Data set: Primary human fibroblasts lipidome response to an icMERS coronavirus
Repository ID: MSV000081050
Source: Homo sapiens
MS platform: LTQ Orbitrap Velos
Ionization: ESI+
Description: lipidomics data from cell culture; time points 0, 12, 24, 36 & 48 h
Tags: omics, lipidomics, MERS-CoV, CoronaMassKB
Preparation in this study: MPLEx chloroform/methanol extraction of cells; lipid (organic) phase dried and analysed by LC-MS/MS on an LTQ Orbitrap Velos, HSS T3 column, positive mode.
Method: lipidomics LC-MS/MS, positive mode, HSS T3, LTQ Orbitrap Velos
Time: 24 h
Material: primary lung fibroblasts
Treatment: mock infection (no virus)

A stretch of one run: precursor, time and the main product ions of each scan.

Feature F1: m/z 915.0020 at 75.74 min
++++, >70%: [896.8845 897.9313]
++, 10-30%: [880.1359]
+, <10%: [179.1614 551.0607 630.4928 632.9996 655.7844 658.8741 677.6553 731.8036 761.4229 773.9009 799.9680 838.6889 855.0009 855.7408 856.7757 871.2332 879.2280 884.0963 898.6592]

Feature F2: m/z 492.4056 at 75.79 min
++++, >70%: [447.4037 474.4860]
+++, 30-70%: [475.4643]
++, 10-30%: [416.3953 434.4701 449.3868 450.4305 464.6879 484.1672]
+, <10%: [175.1619 270.3221 292.2950 325.3047 390.4156 397.8185 414.4355 426.7324 431.7186 433.5103 436.4910 457.7360 476.3911]

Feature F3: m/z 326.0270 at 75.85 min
++++, >70%: [266.9899]
+++, 30-70%: [224.9793 266.0060]
+, <10%: [222.9946 223.9787]

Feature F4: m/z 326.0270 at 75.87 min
++++, >70%: [266.0555 267.1473 308.3442]
+++, 30-70%: [309.2609]
++, 10-30%: [132.1142 262.2359 265.2744]
+, <10%: [124.0465 135.1255 164.1703 205.2433 219.1726 237.1621 251.1490 253.2912 268.1189 269.3140 270.3030 272.2925 281.1999 298.2961 318.3327]

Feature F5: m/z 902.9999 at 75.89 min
++++, >70%: [886.0879]
+++, 30-70%: [590.7259 885.1206]
++, 10-30%: [591.7234 646.8535 647.9343]
+, <10%: [603.7159]

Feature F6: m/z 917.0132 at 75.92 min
++++, >70%: [899.9980]
+++, 30-70%: [857.7723 898.8729]
++, 10-30%: [608.8036 858.8550]
+, <10%: [311.2919 541.4989 591.3951 595.4562 626.7064 648.4069 651.1499 653.8518 660.7179 733.7803 734.7590 783.6391 821.8201 832.6848 839.1050 856.7614 881.0774]

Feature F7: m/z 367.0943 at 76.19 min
++++, >70%: [107.9548 159.1171 205.2525 215.0164 224.9776 227.1831 232.2205 335.2538]
+++, 30-70%: [98.0155 145.1664 215.8994]

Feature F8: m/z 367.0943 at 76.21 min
++++, >70%: [309.0667]
+++, 30-70%: [349.3549]
++, 10-30%: [307.3124 340.1305]
+, <10%: [159.1788 177.1856 179.2080 237.2767 255.2820 267.0753 291.2831 325.3592 348.7286 350.3620]

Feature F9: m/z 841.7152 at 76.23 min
++++, >70%: [184.0271]
+++, 30-70%: [823.9411]
++, 10-30%: [782.8299]
+, <10%: [185.0674 568.7067 739.0266 756.7932 781.8869 783.9000 794.9553 796.0504 824.6580]

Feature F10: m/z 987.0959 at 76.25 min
++++, >70%: [969.0024 970.2536]
++, 10-30%: [436.2627 678.6642 804.4583 927.1245 927.9597]
+, <10%: [197.1130 211.2138 439.2176 532.4252 535.6367 604.7440 621.8130 676.5072 715.8940 734.7904 779.5801 838.9774 899.0941 925.0154 929.0277]

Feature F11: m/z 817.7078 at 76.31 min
++++, >70%: [183.9758]
++, 10-30%: [184.9878 799.8060]
+, <10%: [186.0232 758.6505 799.1562]

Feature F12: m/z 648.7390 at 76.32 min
++++, >70%: [648.7382]
+++, 30-70%: [647.7269]
+, <10%: [648.3691 648.4208 648.5173 648.9204 648.9709 649.0178]

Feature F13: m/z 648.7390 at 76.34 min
++++, >70%: [648.9303]
+++, 30-70%: [648.0310]

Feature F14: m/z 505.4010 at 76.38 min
++++, >70%: [487.5338]
++, 10-30%: [447.4680 469.4951 488.4945 497.2651]
+, <10%: [175.1748 181.1809 191.1794 231.2451 266.0845 283.1506 285.1510 297.3712 333.3388 361.3850 379.4284 403.1470 417.4788 427.3341 442.3386 463.2774 470.4822]

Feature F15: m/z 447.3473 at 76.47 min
++++, >70%: [141.0688 289.0880]
+++, 30-70%: [307.1963]
++, 10-30%: [85.0347 99.0552]
+, <10%: [148.9447 429.4957 431.1349]

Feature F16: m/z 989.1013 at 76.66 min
++++, >70%: [972.0180]
+++, 30-70%: [945.3276 971.1924]
++, 10-30%: [268.2938 403.4531 559.6100 583.5328 657.8187 675.3851 681.7026 725.6906 792.6837 795.8004 801.4563 807.3808 845.1251 850.8059 901.1361 906.2834 953.9097 978.3270 981.0545]

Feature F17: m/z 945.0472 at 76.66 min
++++, >70%: [184.0738]
++, 10-30%: [945.0540]
+, <10%: [138.8246 141.8641 147.9409 158.8771 173.9920 186.8034 303.8512 356.8693 359.9751 361.2928 395.8617 417.7346 427.1842 458.1123 478.8252 537.5560 620.7426 927.2006]

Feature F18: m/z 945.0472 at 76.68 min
++++, >70%: [928.1915]
+++, 30-70%: [926.9776]
++, 10-30%: [885.7206]
+, <10%: [267.2342 579.1566 587.7158 622.8771 631.8044 632.6824 643.6716 645.9266 659.6499 661.9670 753.9383 760.9331 794.0411 859.9294 882.8849 884.8554 886.7640 887.6982 921.1591]

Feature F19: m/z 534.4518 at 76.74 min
++++, >70%: [516.5836]
+++, 30-70%: [517.5464]
++, 10-30%: [255.2679 350.3584 417.2057 429.7463 473.5348 474.3801 475.3596 476.4376 477.4279 490.5695]
+, <10%: [236.2680 278.0679 288.1047 353.7760 366.2922 406.4669 439.4268 498.5005 503.7893 526.4725]

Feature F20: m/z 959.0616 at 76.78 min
++++, >70%: [941.0945 942.1605]
+++, 30-70%: [646.8519]
++, 10-30%: [647.7907]
+, <10%: [874.7415]

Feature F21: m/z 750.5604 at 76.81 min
++++, >70%: [184.0737]
++, 10-30%: [185.0770 338.3781 339.3817]
+, <10%: [136.8225 149.0068 156.8770 186.0780 289.9006 356.3277 387.2911 626.5872 720.9308]

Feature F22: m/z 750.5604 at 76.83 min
++++, >70%: [184.0234 364.3768 390.4428 732.5367]
+++, 30-70%: [300.3652 339.4202 387.3907 609.7263 733.7836]
++, 10-30%: [185.1177 361.3292 366.4418 389.2719 492.5356 493.6995 576.7222 603.8301 619.9503 626.7439 661.9374 701.1989]
+, <10%: [622.5314]

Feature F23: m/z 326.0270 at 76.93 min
++++, >70%: [266.1006]
+++, 30-70%: [267.0275 308.3217]
++, 10-30%: [183.1190 238.1593 283.9935 307.3500 309.2495]
+, <10%: [82.0455 110.0714 123.1363 125.1522 144.0815 163.1354 164.0973 179.1748 188.1960 191.2001 250.1351 268.2744 269.3007 289.3188]

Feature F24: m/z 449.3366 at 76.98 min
++++, >70%: [431.4414]
+++, 30-70%: [141.1420 142.1366 290.2200 291.1947]
++, 10-30%: [289.1635 308.2216 387.4220 389.3717 391.3267 403.3911 407.4441 432.3271]
+, <10%: [83.0808 139.1570 277.2969 343.2786 349.2368 373.6878 422.2181 433.4177 440.3557]

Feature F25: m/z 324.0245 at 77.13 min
++++, >70%: [264.1824 265.1693 306.3150]
+++, 30-70%: [307.2895]
++, 10-30%: [219.1763 266.1242 289.3616 296.3499]
+, <10%: [111.0923 155.1736 196.1418 208.1732 210.1619 218.2523 225.1522 235.2003 246.1789 249.3080 270.2105 281.2827 288.2085 290.2188]

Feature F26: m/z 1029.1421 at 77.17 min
++++, >70%: [1012.1595]
+++, 30-70%: [1029.1449]
++, 10-30%: [944.1189 944.8885 1011.0449]
+, <10%: [209.0633 390.1233 604.6324 662.0594 733.0181 756.6119 777.8345 837.7727 871.8651 876.5996 908.3441 941.7641 949.1401 968.8874 993.1094 999.5259 1001.6056]

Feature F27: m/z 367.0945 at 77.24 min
++++, >70%: [309.1161]
+++, 30-70%: [340.1581 349.3051]
++, 10-30%: [331.2872]
+, <10%: [229.2701 280.1270 281.3106 292.3084 303.3215 307.2098 308.1123 314.3456 321.2645 323.1610 325.2837 350.3124]

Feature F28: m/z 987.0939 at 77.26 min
++++, >70%: [969.0405 970.2481]
+++, 30-70%: [678.7032]
++, 10-30%: [490.3838 562.4228 593.6188 605.8370 626.7643 637.0225 748.0573 770.8234 799.7398 894.8980 917.2057 925.0349 927.3233 959.2548]
+, <10%: [283.2909 538.7283 851.7590 901.7191 942.1676]

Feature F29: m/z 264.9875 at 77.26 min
++++, >70%: [222.9774 223.9787]
+++, 30-70%: [224.9794 264.9876]
++, 10-30%: [221.9931]
+, <10%: [132.1386 133.1417 207.0031 207.9772 247.9723]

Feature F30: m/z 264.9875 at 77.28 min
++++, >70%: [132.0500 133.0863]
+++, 30-70%: [247.2244]
++, 10-30%: [134.0880 246.1795]
+, <10%: [99.0633 134.8810 137.0969 176.1721 177.1939 178.0629 181.0019 191.1719 201.1996 205.1453 206.9957 223.2197 229.2776 237.1996 248.1543]

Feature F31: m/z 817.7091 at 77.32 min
++++, >70%: [183.9875]
++, 10-30%: [185.0063 799.8661]
+, <10%: [186.0522 799.2449]

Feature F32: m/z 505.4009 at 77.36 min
++++, >70%: [487.4788]
+++, 30-70%: [488.4136 497.1787]
++, 10-30%: [291.1647 343.3267 349.1030 417.3106 428.2397 445.2915 446.3153 447.2929 451.4632 460.4707 469.5192 489.2693]
+, <10%: [138.9931 269.1568 307.2167 367.3898 385.6582 449.5168 466.4649]

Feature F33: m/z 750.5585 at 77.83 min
++++, >70%: [184.0738]
++, 10-30%: [185.0770]
+, <10%: [96.8585 124.9998 186.0775 208.0869 306.9874 437.7863 498.7372 503.8446 541.7775 602.1464 660.8497 708.8987]

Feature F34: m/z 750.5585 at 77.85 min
++++, >70%: [184.1249 390.3546]
+++, 30-70%: [364.3999 387.4388 626.7969 732.9193]
++, 10-30%: [185.0920 579.2892 663.6275 690.5063 708.4844 732.2402]
+, <10%: [361.3417 365.4315 366.3591 510.7836 542.5788 609.6117 634.7365 665.4545 677.6833 715.7551]

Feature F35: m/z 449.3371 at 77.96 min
++++, >70%: [141.0514 290.2097]
+++, 30-70%: [142.1021 289.2437 291.2523 309.3012 389.2119 391.2357]
++, 10-30%: [85.9226 99.1195 100.1256 148.9899 150.1055 151.1029 308.3577 347.3963 383.9192 390.2112 404.4795 407.3435 430.9191 433.3596]

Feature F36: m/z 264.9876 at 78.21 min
++++, >70%: [222.9773]
+++, 30-70%: [223.9785 224.9793 264.9873]
++, 10-30%: [221.9934]
+, <10%: [132.1385 133.1417 207.0030 247.9728]

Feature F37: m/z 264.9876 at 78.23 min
++++, >70%: [132.0823 247.2715]
++, 10-30%: [123.1007 151.1428 205.1443 207.1930 219.2794 223.1830 248.2321]
+, <10%: [97.0351 109.0476 135.0634 149.1678 165.1418 167.1931 169.2211 173.1873 178.2141 181.2109 209.1979 221.1967 229.1889]

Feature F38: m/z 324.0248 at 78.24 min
++++, >70%: [264.9877]
+++, 30-70%: [264.0035]
++, 10-30%: [222.9771]

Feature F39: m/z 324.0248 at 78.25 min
++++, >70%: [264.0553 265.1481 306.2674]
+++, 30-70%: [266.0616 305.2678]
++, 10-30%: [110.1422 227.2420 239.0536 277.1820 279.2027 280.2232 282.1953 307.1883]
+, <10%: [139.0551 179.1364 180.1811 215.0883 222.1942 236.2518 245.2688 263.2121 296.2122]

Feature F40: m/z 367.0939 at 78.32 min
++++, >70%: [309.1085 349.3312]
++, 10-30%: [307.1404 331.3664 340.1782 350.2423]
+, <10%: [181.0359 183.1852 187.1544 195.1560 201.1061 223.2706 232.1270 235.1956 255.2979 265.2329 277.3054 280.1291 282.1404 305.2930 325.2386 347.2849]

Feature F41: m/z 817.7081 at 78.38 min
++++, >70%: [184.0053]
++, 10-30%: [184.9860 799.8305]
+, <10%: [186.0358 758.6784]

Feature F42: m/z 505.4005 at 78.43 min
++++, >70%: [487.5138]
+++, 30-70%: [445.3860 488.4464]
++, 10-30%: [405.2443 435.5030 446.4189 447.3336 486.8354 489.3076 496.9032]
+, <10%: [227.1567 309.2268 361.2438 374.2171 420.1647 428.4936 431.4615 433.4874 459.4724 460.3527 462.4273 469.0341]

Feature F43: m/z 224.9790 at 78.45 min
++++, >70%: [179.1118]
+++, 30-70%: [207.1744]
++, 10-30%: [165.1289 183.1114 184.0826 189.2242 197.0578]
+, <10%: [105.1135 123.0968 124.0951 154.1285 167.0900 180.1860 202.0252 208.1366]

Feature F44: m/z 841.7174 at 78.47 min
++++, >70%: [183.9698]
++, 10-30%: [782.8096 823.8589]
+, <10%: [756.6738 781.9193 783.6984 796.8790 805.9101 824.6403 833.2776]

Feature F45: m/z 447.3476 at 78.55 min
++++, >70%: [289.0890]
+++, 30-70%: [141.0652 307.2013]
++, 10-30%: [85.0697 99.0225]
+, <10%: [148.9790 429.4871 431.1552]

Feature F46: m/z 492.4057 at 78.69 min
++++, >70%: [447.4395 474.4649]
+++, 30-70%: [475.5318]
++, 10-30%: [270.2944 432.2752 434.2562 446.8073 483.5849]
+, <10%: [127.1622 236.1940 252.0962 307.1427 345.1156 349.2967 353.2650 380.4084 404.3683 407.4175 416.7183 433.3334 456.4582 464.3316]

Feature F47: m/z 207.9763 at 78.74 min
++++, >70%: [207.9766]
+, <10%: [93.8983 130.9626 146.9244 166.0865 190.1239 190.1587]

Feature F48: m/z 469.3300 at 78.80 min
++++, >70%: [451.5459 452.4425]
+++, 30-70%: [329.2320 409.2170 411.2960 439.3242 440.0684]
++, 10-30%: [183.9074 410.4380 412.2563 427.3755 450.6789]
+, <10%: [213.2386 343.3426 361.1350 363.4356 382.3734 384.3729 385.1991 393.4111 423.4658 461.5006]

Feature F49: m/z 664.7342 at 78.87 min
++++, >70%: [608.5268]
+++, 30-70%: [646.8767 647.8619]
++, 10-30%: [552.4734 607.6415]
+, <10%: [353.4174 551.4280]

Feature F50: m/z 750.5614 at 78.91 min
++++, >70%: [184.0402 364.3196 390.3571 626.7875 732.6946]
++, 10-30%: [185.1664 186.0699 361.4175 387.4069 392.4814 487.5800 493.7668 609.7989 636.6285 690.7307 692.6690 715.3956]
+, <10%: [607.8951 665.8286 689.9078 691.7481 720.1597]

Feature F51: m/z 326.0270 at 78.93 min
++++, >70%: [266.9899]
+++, 30-70%: [224.9793 266.0060]
+, <10%: [222.9941 223.9787]

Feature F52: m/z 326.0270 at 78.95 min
++++, >70%: [266.0592]
+++, 30-70%: [267.0579 308.3022]
++, 10-30%: [283.2590 290.3276 291.2902 307.2904 309.3398]
+, <10%: [99.0841 127.1579 140.0394 181.1068 182.0368 183.1625 195.1292 200.0075 249.2696 251.2960 252.2335 265.1272 268.1404 306.0854]

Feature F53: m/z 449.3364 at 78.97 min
++++, >70%: [431.4572]
+++, 30-70%: [141.1757 142.0917 290.2325 291.2042 391.2543 432.4361]
++, 10-30%: [85.0918 143.0496 289.3156 309.2207 389.2193 433.2936 440.4467]
+, <10%: [86.1063 99.1143 269.2666 307.0703 308.2448 364.0135 405.4205 411.3535]

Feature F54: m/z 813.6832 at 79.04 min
++++, >70%: [183.9779]
+++, 30-70%: [795.7605]
+, <10%: [184.8710 557.5814 728.5972 753.5580 754.6025 755.7256 796.7690]

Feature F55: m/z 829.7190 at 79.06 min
++++, >70%: [184.0275]
+++, 30-70%: [811.8914]
+, <10%: [453.5223 545.5941 676.5042 723.6962 745.1650 769.7101 771.7977 812.9123]

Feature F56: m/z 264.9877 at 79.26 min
++++, >70%: [222.9772 264.9873]
+++, 30-70%: [223.9785]
++, 10-30%: [224.9793]
+, <10%: [181.0247 207.0036 221.9933 247.9723]

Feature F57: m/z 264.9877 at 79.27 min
++++, >70%: [132.1103]
+++, 30-70%: [133.0789 247.2226]
++, 10-30%: [151.1676 181.1044 191.1281 205.1078 207.1299 221.2209]
+, <10%: [109.0939 123.1445 134.1297 149.1797 153.1633 163.1408 165.0619 177.0786 187.1382 206.1854 209.1859 223.1904 248.0963]

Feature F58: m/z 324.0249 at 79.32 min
++++, >70%: [264.1139 306.2867]
+++, 30-70%: [265.0952]
++, 10-30%: [180.0727 210.2218 266.1234 282.1550 287.6906 305.2749 307.2375]
+, <10%: [150.1842 167.1598 212.2274 218.2307 247.2411 251.2206 261.1531 267.2672 273.2364 278.2831 281.1666 288.3065]

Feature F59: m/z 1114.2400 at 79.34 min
++++, >70%: [1097.3851]
+++, 30-70%: [1096.2006]
++, 10-30%: [351.8578 578.7164 770.7577 782.9668 813.6605 817.5934 824.2905 837.9000 842.0412 895.5902 912.1317 932.2332 1021.2170 1026.0884 1054.3254 1054.9929 1073.5267 1076.6135 1079.2974]
+, <10%: [843.1816]

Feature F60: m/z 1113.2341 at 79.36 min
++++, >70%: [1053.0328 1076.9995 1095.2111 1096.2777]
+++, 30-70%: [918.9623 958.2037 1028.0306 1062.2622 1105.6169]
++, 10-30%: [402.1772 517.1624 649.6079 838.0540 867.0208 930.8679 932.5764 990.6932 1039.1205 1068.0514 1079.1913 1092.2314 1094.0416]
